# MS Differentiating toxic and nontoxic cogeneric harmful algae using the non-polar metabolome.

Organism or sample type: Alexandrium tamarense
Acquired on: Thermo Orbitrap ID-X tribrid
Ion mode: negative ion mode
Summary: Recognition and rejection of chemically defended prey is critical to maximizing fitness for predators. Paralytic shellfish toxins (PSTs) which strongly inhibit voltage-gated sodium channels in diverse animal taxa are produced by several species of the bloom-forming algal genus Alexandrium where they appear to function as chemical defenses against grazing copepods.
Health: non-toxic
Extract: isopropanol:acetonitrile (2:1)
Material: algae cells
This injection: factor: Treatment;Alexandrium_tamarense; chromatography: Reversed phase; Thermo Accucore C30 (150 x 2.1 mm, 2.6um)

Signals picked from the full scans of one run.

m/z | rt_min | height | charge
433.164 | 0.88 | 1.0e5 | -
243.756 | 0.88 | 9.9e4 | -
357.155 | 0.88 | 9.6e4 | -
169.087 | 0.88 | 9.5e4 | -
220.054 | 0.88 | 9.5e4 | -
377.160 | 0.88 | 9.4e4 | -
347.126 | 0.88 | 9.1e4 | -
421.200 | 0.88 | 9.0e4 | -
381.155 | 0.88 | 8.9e4 | -
351.121 | 0.88 | 8.9e4 | -
369.155 | 0.88 | 8.4e4 | -
463.211 | 0.88 | 8.1e4 | -
437.159 | 0.88 | 8.1e4 | -
221.118 | 0.88 | 8.1e4 | -
481.185 | 0.88 | 8.0e4 | -
399.158 | 0.88 | 7.8e4 | -
339.145 | 0.88 | 7.7e4 | -
255.823 | 0.89 | 2.9e5 | -
725.354 | 0.89 | 2.4e5 | 1
483.149 | 0.89 | 2.4e5 | -
259.119 | 0.89 | 1.9e5 | -
493.185 | 0.89 | 1.9e5 | -
319.095 | 0.89 | 1.8e5 | -
319.155 | 0.89 | 1.8e5 | -
209.085 | 0.89 | 1.7e5 | -
243.124 | 0.89 | 1.7e5 | -
195.103 | 0.89 | 1.6e5 | -
311.150 | 0.89 | 1.5e5 | -
715.325 | 0.89 | 1.3e5 | 1
265.109 | 0.89 | 1.3e5 | -
507.157 | 0.89 | 1.3e5 | -
337.166 | 0.89 | 1.2e5 | -
273.125 | 0.89 | 1.1e5 | -
331.155 | 0.89 | 1.1e5 | -
291.124 | 0.89 | 1.0e5 | -
348.110 | 0.89 | 1.0e5 | -
535.152 | 0.89 | 1.0e5 | -
229.091 | 0.89 | 1.0e5 | -
548.005 | 0.89 | 1.0e5 | -
697.315 | 0.89 | 1.0e5 | -
305.945 | 0.89 | 9.7e4 | -
187.098 | 0.89 | 9.4e4 | -
485.232 | 0.89 | 9.3e4 | -
255.124 | 0.89 | 9.1e4 | -
761.295 | 0.89 | 8.8e4 | -
705.328 | 0.89 | 8.5e4 | -
663.354 | 0.89 | 8.4e4 | -
241.758 | 0.89 | 8.3e4 | -
333.171 | 0.89 | 8.1e4 | -
777.326 | 0.89 | 8.1e4 | -
199.098 | 0.89 | 7.9e4 | -
367.140 | 0.89 | 7.9e4 | -
546.009 | 0.89 | 7.8e4 | -
432.175 | 0.89 | 7.8e4 | -
219.892 | 0.89 | 7.7e4 | -
213.113 | 0.89 | 7.7e4 | -
453.190 | 0.89 | 7.7e4 | -
661.338 | 0.90 | 4.5e5 | 1
257.820 | 0.90 | 3.0e5 | -
288.937 | 0.90 | 2.2e5 | -
407.129 | 0.90 | 2.2e5 | -
209.834 | 0.90 | 2.0e5 | -
331.095 | 0.90 | 1.4e5 | -
386.169 | 0.90 | 1.4e5 | -
441.177 | 0.90 | 1.2e5 | -
323.186 | 0.90 | 1.2e5 | -
501.227 | 0.90 | 1.1e5 | -
323.150 | 0.90 | 1.1e5 | -
275.129 | 0.90 | 9.4e4 | -
162.842 | 0.90 | 9.4e4 | -
467.997 | 0.90 | 9.1e4 | -
713.310 | 0.90 | 8.9e4 | -
237.114 | 0.90 | 8.9e4 | -
311.114 | 0.90 | 8.8e4 | -
415.176 | 0.90 | 8.5e4 | -
363.145 | 0.90 | 8.3e4 | -
365.160 | 0.90 | 8.1e4 | -
301.119 | 0.90 | 8.0e4 | -
473.195 | 0.90 | 7.8e4 | -
509.171 | 0.90 | 7.6e4 | -
271.109 | 0.90 | 7.6e4 | -
352.121 | 0.90 | 7.6e4 | -
263.129 | 0.90 | 7.4e4 | -
519.993 | 0.90 | 7.4e4 | -
163.840 | 0.91 | 4.8e5 | -
242.177 | 0.91 | 4.7e5 | -
723.339 | 0.91 | 2.0e5 | 1
167.834 | 0.91 | 1.8e5 | -
741.349 | 0.91 | 1.5e5 | 1
246.960 | 0.91 | 1.4e5 | -
189.008 | 0.91 | 7.7e4 | -
398.182 | 0.91 | 7.4e4 | -
1523.000 | 0.92 | 2.5e5 | 1
163.897 | 0.92 | 1.6e5 | -
301.112 | 0.92 | 7.7e4 | -
709.359 | 0.92 | 4.1e5 | 1
174.956 | 0.92 | 3.9e5 | -
431.171 | 0.92 | 2.4e5 | -
708.347 | 0.92 | 1.5e5 | -
425.182 | 0.92 | 1.3e5 | -
699.331 | 0.92 | 1.3e5 | -
259.817 | 0.92 | 1.2e5 | -
745.300 | 0.92 | 1.1e5 | -
555.153 | 0.92 | 9.8e4 | -
386.102 | 0.92 | 9.0e4 | -
321.171 | 0.92 | 7.9e4 | -
587.270 | 0.92 | 7.9e4 | -
399.166 | 0.93 | 3.4e5 | 1
425.176 | 0.93 | 1.9e5 | -
415.161 | 0.93 | 1.5e5 | -
441.177 | 0.93 | 1.2e5 | -
739.334 | 0.93 | 1.0e5 | -
455.185 | 0.93 | 1.0e5 | -
267.124 | 0.93 | 9.8e4 | -
402.917 | 0.93 | 8.5e4 | -
317.139 | 0.93 | 8.3e4 | -
735.344 | 0.93 | 7.9e4 | -
159.975 | 0.94 | 2.5e5 | -
475.219 | 0.94 | 1.8e5 | -
172.830 | 0.94 | 1.8e5 | -
442.183 | 0.94 | 1.8e5 | -
269.122 | 0.94 | 1.6e5 | -
543.207 | 0.94 | 1.1e5 | -
1116.709 | 0.94 | 1.0e5 | -
156.981 | 0.94 | 9.1e4 | -
387.184 | 0.94 | 7.9e4 | -
325.202 | 0.94 | 7.7e4 | -
368.976 | 0.94 | 7.5e4 | -
170.833 | 0.95 | 2.7e5 | -
1067.702 | 0.95 | 2.4e5 | -
327.145 | 0.95 | 2.1e5 | 1
510.110 | 0.95 | 1.9e5 | -
423.185 | 0.95 | 1.5e5 | -
544.214 | 0.95 | 1.0e5 | -
497.222 | 0.95 | 9.7e4 | -
412.967 | 0.95 | 8.8e4 | -
684.433 | 0.96 | 2.5e5 | -
1571.057 | 0.96 | 2.2e5 | 1
501.196 | 0.96 | 1.8e5 | 1
281.130 | 0.96 | 9.5e4 | -
287.104 | 0.96 | 8.0e4 | -
1527.030 | 0.96 | 7.6e4 | 1
221.082 | 0.97 | 3.6e5 | 1
464.119 | 0.97 | 1.3e5 | -
249.153 | 0.97 | 1.1e5 | -
808.027 | 0.97 | 8.5e4 | 2
373.150 | 0.98 | 3.0e5 | -
975.488 | 0.98 | 2.2e5 | 1
571.275 | 0.98 | 1.4e5 | -
721.403 | 0.98 | 9.3e4 | 1
375.217 | 0.98 | 8.5e4 | -
573.291 | 0.98 | 7.5e4 | -
572.343 | 0.99 | 2.4e5 | 1
168.836 | 0.99 | 1.6e5 | -
468.971 | 0.99 | 1.5e5 | -
311.187 | 0.99 | 1.4e5 | -
526.340 | 0.99 | 1.4e5 | 1
305.176 | 0.99 | 1.2e5 | -
677.333 | 0.99 | 1.2e5 | 1
359.126 | 0.99 | 1.2e5 | -
235.134 | 0.99 | 1.1e5 | -
1093.763 | 0.99 | 1.0e5 | 1
173.436 | 0.99 | 9.5e4 | -
565.315 | 0.99 | 8.3e4 | -
547.186 | 0.99 | 7.7e4 | -
307.192 | 0.99 | 7.6e4 | -
632.365 | 1.00 | 2.2e5 | 1
640.331 | 1.00 | 2.2e5 | 1
685.426 | 1.00 | 1.8e5 | 1
657.148 | 1.00 | 1.5e5 | 1
182.987 | 1.00 | 1.4e5 | -
729.435 | 1.00 | 1.2e5 | 1
807.436 | 1.00 | 9.9e4 | 1
1081.718 | 1.00 | 8.5e4 | -
739.370 | 1.00 | 8.4e4 | -
1127.723 | 1.01 | 2.0e5 | 1
719.406 | 1.01 | 1.3e5 | -
219.846 | 1.01 | 1.1e5 | -
717.169 | 1.01 | 1.1e5 | -
566.188 | 1.02 | 2.0e5 | -
747.469 | 1.02 | 8.6e4 | 1
418.974 | 1.03 | 2.8e5 | -
452.212 | 1.03 | 9.6e4 | -
1009.705 | 1.04 | 1.0e5 | 1
622.359 | 1.05 | 3.4e5 | 1
437.201 | 1.05 | 1.4e5 | -
173.926 | 1.06 | 1.8e5 | -
1079.747 | 1.06 | 1.1e5 | -
305.023 | 1.06 | 7.9e4 | -
309.171 | 1.07 | 1.2e5 | -
1103.679 | 1.07 | 8.7e4 | 1
534.229 | 1.08 | 3.7e5 | 1
1067.702 | 1.08 | 3.0e5 | 1
420.250 | 1.08 | 1.4e5 | 1
297.125 | 1.08 | 1.1e5 | -
638.354 | 1.09 | 2.4e5 | 1
351.181 | 1.09 | 9.7e4 | -
988.526 | 1.10 | 1.2e5 | -
387.286 | 1.10 | 8.7e4 | -
699.158 | 1.11 | 3.7e5 | 1
707.344 | 1.11 | 3.1e5 | -
781.287 | 1.11 | 1.8e5 | -
407.169 | 1.11 | 1.5e5 | -
657.280 | 1.11 | 1.4e5 | 1
807.490 | 1.11 | 1.1e5 | -
236.106 | 1.11 | 1.1e5 | -
423.152 | 1.12 | 1.6e5 | -
309.153 | 1.12 | 1.5e5 | -
422.159 | 1.12 | 1.2e5 | -
667.309 | 1.12 | 9.9e4 | -
797.461 | 1.12 | 8.1e4 | 1
512.961 | 1.13 | 4.3e5 | 1
529.258 | 1.13 | 2.0e5 | 1
468.971 | 1.14 | 1.4e5 | -
544.214 | 1.14 | 7.9e4 | -
242.083 | 1.15 | 2.0e5 | 1
239.129 | 1.15 | 1.2e5 | -
267.114 | 1.15 | 1.1e5 | -
576.035 | 1.15 | 1.0e5 | -
309.207 | 1.16 | 2.7e5 | -
1127.724 | 1.16 | 2.4e5 | 1
574.038 | 1.16 | 9.4e4 | -
427.234 | 1.16 | 8.8e4 | -
755.329 | 1.16 | 8.7e4 | -
719.340 | 1.17 | 2.9e5 | 1
337.238 | 1.17 | 9.8e4 | -
421.155 | 1.17 | 5.0e5 | -
289.181 | 1.17 | 1.3e5 | -
545.163 | 1.19 | 1.6e5 | -
548.018 | 1.19 | 1.1e5 | -
546.021 | 1.19 | 9.8e4 | -
263.166 | 1.22 | 1.5e5 | 1
671.328 | 1.22 | 8.7e4 | -
459.203 | 1.22 | 7.7e4 | -
707.305 | 1.23 | 2.7e5 | 1
345.183 | 1.23 | 1.6e5 | -
785.321 | 1.23 | 1.1e5 | 1
339.217 | 1.24 | 2.7e5 | 1
325.202 | 1.26 | 2.3e5 | 1
711.318 | 1.26 | 2.1e5 | -
552.319 | 1.26 | 1.8e5 | -
311.223 | 1.26 | 1.2e5 | -
313.239 | 1.26 | 9.0e4 | -
710.324 | 1.27 | 2.6e5 | 1
249.150 | 1.27 | 1.6e5 | -
359.222 | 1.27 | 1.3e5 | -
360.275 | 1.27 | 1.1e5 | -
837.352 | 1.27 | 1.1e5 | 1
821.321 | 1.27 | 1.0e5 | -
788.327 | 1.27 | 7.7e4 | -
674.347 | 1.28 | 1.0e5 | -
208.098 | 1.29 | 3.7e5 | 1
723.375 | 1.29 | 2.1e5 | 1
518.968 | 1.30 | 1.9e5 | -
759.216 | 1.30 | 2.1e5 | 1
849.308 | 1.30 | 1.2e5 | -
939.500 | 1.30 | 9.0e4 | -
293.140 | 1.31 | 8.8e4 | -
194.989 | 1.31 | 7.4e4 | -
787.337 | 1.32 | 4.2e5 | 1
673.344 | 1.32 | 3.2e5 | 1
1115.705 | 1.32 | 1.9e5 | -
787.325 | 1.32 | 1.4e5 | -
971.505 | 1.32 | 1.2e5 | 1
736.340 | 1.32 | 1.0e5 | 1
1069.700 | 1.32 | 7.5e4 | 1
987.523 | 1.33 | 5.0e5 | -
554.333 | 1.33 | 2.4e5 | -
833.328 | 1.33 | 2.1e5 | 1
239.068 | 1.33 | 1.5e5 | -
1393.702 | 1.33 | 1.2e5 | 1
712.321 | 1.33 | 8.9e4 | -
775.431 | 1.34 | 7.9e4 | 1
573.274 | 1.35 | 1.5e5 | -
939.512 | 1.35 | 1.4e5 | 1
807.436 | 1.36 | 2.4e5 | 1
353.233 | 1.36 | 1.7e5 | -
1229.633 | 1.36 | 1.0e5 | 1
173.435 | 1.36 | 9.9e4 | -
891.444 | 1.36 | 8.7e4 | -
555.336 | 1.36 | 7.6e4 | -
1055.535 | 1.37 | 8.9e4 | -
670.261 | 1.38 | 4.9e5 | 1
572.271 | 1.38 | 4.1e5 | -
548.254 | 1.38 | 1.8e5 | -
558.289 | 1.38 | 1.8e5 | -
1013.454 | 1.38 | 1.7e5 | 1
543.282 | 1.38 | 9.8e4 | 1
610.286 | 1.38 | 8.6e4 | -
453.242 | 1.38 | 8.3e4 | -
889.448 | 1.39 | 2.3e5 | 1
493.227 | 1.39 | 2.1e5 | 1
373.202 | 1.40 | 9.1e4 | -
670.117 | 1.41 | 1.8e5 | 1
634.140 | 1.41 | 8.2e4 | -
674.111 | 1.41 | 7.6e4 | -
413.182 | 1.41 | 7.6e4 | -
273.187 | 1.41 | 7.5e4 | -
463.271 | 1.42 | 4.1e5 | 1
1127.723 | 1.42 | 2.9e5 | 1
833.403 | 1.42 | 2.7e5 | 1
1081.718 | 1.42 | 1.1e5 | 1
422.140 | 1.42 | 1.1e5 | -
671.264 | 1.42 | 1.0e5 | -
667.264 | 1.42 | 9.7e4 | -
200.859 | 1.42 | 8.2e4 | -
627.211 | 1.42 | 7.5e4 | -
1065.565 | 1.43 | 2.5e5 | 1
477.323 | 1.43 | 8.3e4 | -
1019.559 | 1.43 | 7.5e4 | 1
509.277 | 1.44 | 5.0e5 | 1
365.269 | 1.44 | 3.2e5 | 1
1016.617 | 1.44 | 1.1e5 | 1
275.202 | 1.45 | 1.6e5 | -
469.237 | 1.45 | 8.7e4 | -
593.242 | 1.45 | 8.5e4 | -
277.145 | 1.45 | 7.7e4 | -
569.022 | 1.45 | 7.7e4 | -
645.343 | 1.46 | 2.0e5 | 1
279.164 | 1.46 | 1.1e5 | -
558.327 | 1.47 | 1.8e5 | 1
291.008 | 1.47 | 1.2e5 | -
1067.579 | 1.47 | 1.1e5 | 1
568.963 | 1.47 | 9.3e4 | -
508.314 | 1.47 | 8.6e4 | -
291.197 | 1.48 | 3.9e5 | -
638.254 | 1.48 | 2.8e5 | 1
635.214 | 1.48 | 1.6e5 | -
805.326 | 1.48 | 1.0e5 | -
323.168 | 1.48 | 9.7e4 | -
463.216 | 1.49 | 7.8e4 | -
592.264 | 1.50 | 3.8e5 | 1
395.259 | 1.50 | 3.5e5 | 1
574.286 | 1.50 | 2.3e5 | 1
790.447 | 1.50 | 1.3e5 | 1
505.011 | 1.50 | 9.2e4 | -
725.379 | 1.50 | 7.6e4 | -
292.200 | 1.51 | 9.0e4 | -
300.067 | 1.51 | 8.7e4 | -
583.038 | 1.51 | 8.6e4 | -
536.233 | 1.51 | 7.9e4 | -
379.156 | 1.51 | 7.5e4 | -
747.281 | 1.53 | 3.7e5 | 1
511.292 | 1.53 | 2.9e5 | 1
383.280 | 1.53 | 8.4e4 | -
233.155 | 1.53 | 7.7e4 | -
289.181 | 1.54 | 4.3e5 | 1
671.349 | 1.54 | 2.1e5 | -
540.749 | 1.54 | 1.9e5 | -
772.504 | 1.54 | 1.8e5 | -
751.406 | 1.54 | 9.3e4 | -
639.173 | 1.54 | 8.5e4 | 1
490.243 | 1.54 | 2.3e5 | 1
899.474 | 1.54 | 2.2e5 | 1
422.255 | 1.54 | 1.9e5 | -
1069.596 | 1.54 | 9.6e4 | 1
291.161 | 1.54 | 9.1e4 | -
653.382 | 1.54 | 8.8e4 | 1
412.226 | 1.54 | 8.4e4 | -
376.249 | 1.54 | 8.1e4 | -
813.365 | 1.54 | 7.6e4 | -
633.303 | 1.55 | 3.8e5 | 1
1118.664 | 1.55 | 2.4e5 | 1
872.535 | 1.55 | 1.6e5 | 1
623.274 | 1.55 | 1.4e5 | 1
421.227 | 1.56 | 4.0e5 | -
1018.632 | 1.56 | 2.6e5 | 1
701.291 | 1.56 | 2.6e5 | 1
1025.479 | 1.56 | 1.3e5 | 1
446.313 | 1.57 | 4.4e5 | 1
574.320 | 1.57 | 2.0e5 | 1
1065.667 | 1.57 | 1.8e5 | 1
496.306 | 1.57 | 1.8e5 | 1
618.960 | 1.57 | 9.9e4 | -
620.313 | 1.57 | 9.1e4 | -
951.689 | 1.58 | 3.5e5 | 1
542.747 | 1.58 | 2.4e5 | -
967.669 | 1.58 | 2.3e5 | 1
544.745 | 1.58 | 1.8e5 | -
933.434 | 1.58 | 9.0e4 | 1
941.660 | 1.59 | 4.6e5 | 1
1067.701 | 1.59 | 3.5e5 | 1
1019.677 | 1.59 | 1.1e5 | 1
895.433 | 1.59 | 8.1e4 | -
213.015 | 1.59 | 7.5e4 | -
419.032 | 1.59 | 7.4e4 | -
413.270 | 1.60 | 4.3e5 | 1
353.200 | 1.60 | 2.4e5 | 1
341.212 | 1.60 | 1.5e5 | -
481.258 | 1.60 | 9.8e4 | -
383.223 | 1.60 | 9.1e4 | -
226.995 | 1.60 | 8.8e4 | -
300.992 | 1.61 | 9.4e4 | -
194.989 | 1.61 | 9.4e4 | -
244.986 | 1.61 | 8.0e4 | -
477.271 | 1.62 | 1.2e5 | -
359.222 | 1.62 | 1.1e5 | -
485.005 | 1.62 | 8.1e4 | -
737.326 | 1.64 | 7.9e4 | -
421.227 | 1.65 | 4.0e5 | 1
